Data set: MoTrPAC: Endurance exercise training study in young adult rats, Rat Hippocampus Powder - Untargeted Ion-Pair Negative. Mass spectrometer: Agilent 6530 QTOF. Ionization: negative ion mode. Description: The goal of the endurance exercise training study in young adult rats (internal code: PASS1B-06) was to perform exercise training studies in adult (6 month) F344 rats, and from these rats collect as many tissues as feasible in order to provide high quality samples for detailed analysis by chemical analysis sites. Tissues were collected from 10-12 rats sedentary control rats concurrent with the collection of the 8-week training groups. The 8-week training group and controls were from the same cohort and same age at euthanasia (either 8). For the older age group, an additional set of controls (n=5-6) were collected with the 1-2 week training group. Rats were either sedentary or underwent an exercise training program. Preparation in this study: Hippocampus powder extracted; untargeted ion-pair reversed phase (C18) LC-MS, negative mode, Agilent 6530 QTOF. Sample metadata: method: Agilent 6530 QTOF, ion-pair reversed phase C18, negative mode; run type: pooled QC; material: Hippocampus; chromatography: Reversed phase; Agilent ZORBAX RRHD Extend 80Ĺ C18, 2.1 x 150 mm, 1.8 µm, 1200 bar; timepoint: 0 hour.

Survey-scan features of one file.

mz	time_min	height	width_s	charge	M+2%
844.073	13.82	1.1e3	16	-	-
718.029	13.82	9.6e2	10	-	-
860.047	13.82	9.2e2	9	-	-
100.933	13.82	8.7e2	9	-	-
922.058	13.82	8.7e2	9	-	-
469.029	13.82	8.4e2	11	-	-
954.053	13.82	7.5e2	8	-	-
961.056	13.82	6.0e2	9	-	-
779.031	13.84	1.1e3	15	-	-
832.068	13.84	1.1e3	11	-	-
695.027	13.84	1.0e3	15	-	-
898.056	13.84	1.0e3	12	-	-
846.068	13.84	1.0e3	12	-	-
852.056	13.84	9.5e2	23	-	-
595.997	13.84	8.5e2	13	-	-
685.029	13.84	8.5e2	18	-	-
896.990	13.84	8.0e2	8	-	-
803.045	13.85	1.9e3	29	-	-
486.876	13.85	1.6e3	32	-	-
287.121	13.85	1.5e3	4	-	-
887.622	13.85	1.4e3	4	-	-
825.038	13.85	1.4e3	9	-	-
808.065	13.85	1.3e3	11	-	-
730.040	13.85	1.3e3	21	-	-
920.061	13.85	1.3e3	23	-	-
854.047	13.85	1.2e3	29	-	-
802.059	13.85	1.1e3	10	-	-
823.045	13.85	1.1e3	9	-	-
798.036	13.85	1.0e3	7	-	-
892.063	13.85	1.0e3	26	-	-
828.060	13.85	9.7e2	15	-	-
772.048	13.85	9.5e2	20	-	-
1195.044	13.85	9.4e2	5	-	-
867.051	13.85	8.4e2	5	-	-
728.047	13.85	8.2e2	10	-	-
914.056	13.85	7.5e2	13	-	-
993.033	13.85	6.4e2	7	-	-
1055.039	13.85	6.3e2	7	-	-
799.051	13.87	1.4e3	16	-	-
857.061	13.87	1.2e3	6	-	-
703.022	13.87	9.3e2	11	-	-
792.058	13.87	9.2e2	11	-	-
720.016	13.87	8.1e2	13	-	-
709.036	13.87	7.4e2	10	-	-
760.048	13.89	1.3e3	17	-	-
786.055	13.89	1.2e3	9	-	-
1087.093	13.89	1.1e3	8	-	-
731.031	13.89	1.1e3	11	-	-
874.057	13.89	1.0e3	11	-	-
1172.072	13.89	1.0e3	8	-	-
900.066	13.89	8.6e2	10	-	-
923.053	13.89	8.6e2	11	-	-
551.326	13.89	8.4e2	6	-	-
928.091	13.89	7.7e2	4	-	-
833.049	13.89	7.5e2	6	-	-
907.073	13.89	7.0e2	8	-	-
1073.063	13.89	5.9e2	7	-	-
834.053	13.90	1.6e3	25	-	-
751.023	13.90	1.4e3	9	-	-
796.047	13.90	1.2e3	13	-	-
782.052	13.90	1.1e3	7	-	-
810.045	13.90	1.0e3	7	-	-
822.046	13.90	1.0e3	13	-	-
1157.049	13.90	8.9e2	8	-	-
1069.039	13.90	8.8e2	9	-	-
1002.119	13.90	8.4e2	6	-	-
859.060	13.90	8.0e2	5	-	-
949.045	13.90	7.3e2	4	-	-
804.038	13.92	1.2e3	7	-	-
862.049	13.92	9.4e2	11	-	-
492.257	13.92	8.9e2	9	-	-
1009.038	13.92	8.5e2	7	-	-
719.017	13.94	1.1e3	12	-	-
761.019	13.94	9.7e2	11	-	-
889.058	13.94	9.0e2	10	-	-
836.065	13.94	8.1e2	15	-	-
1051.048	13.95	1.1e3	9	-	-
791.037	13.95	1.1e3	14	-	-
1153.061	13.95	1.0e3	11	-	-
790.053	13.95	9.3e2	7	-	-
738.038	13.95	9.0e2	10	-	-
911.001	13.95	8.5e2	8	-	-
816.069	13.97	1.1e3	8	-	-
546.272	13.97	9.6e2	12	-	-
985.013	13.97	9.5e2	9	-	-
919.033	13.97	9.2e2	18	-	-
806.049	13.97	9.2e2	13	-	-
1091.051	13.97	8.9e2	9	-	-
865.054	13.97	8.7e2	8	-	-
824.061	13.97	8.7e2	11	-	-
838.037	13.97	7.8e2	12	-	-
861.079	13.97	7.7e2	7	-	-
766.080	13.97	6.3e2	7	-	-
411.250	13.99	2.0e3	7	-	-
1107.056	13.99	1.1e3	11	-	-
749.065	13.99	8.9e2	7	-	-
941.035	13.99	8.2e2	4	-	-
705.020	13.99	5.5e2	6	-	-
1153.043	14.00	1.4e3	7	1	-
390.313	14.00	1.1e3	8	-	-
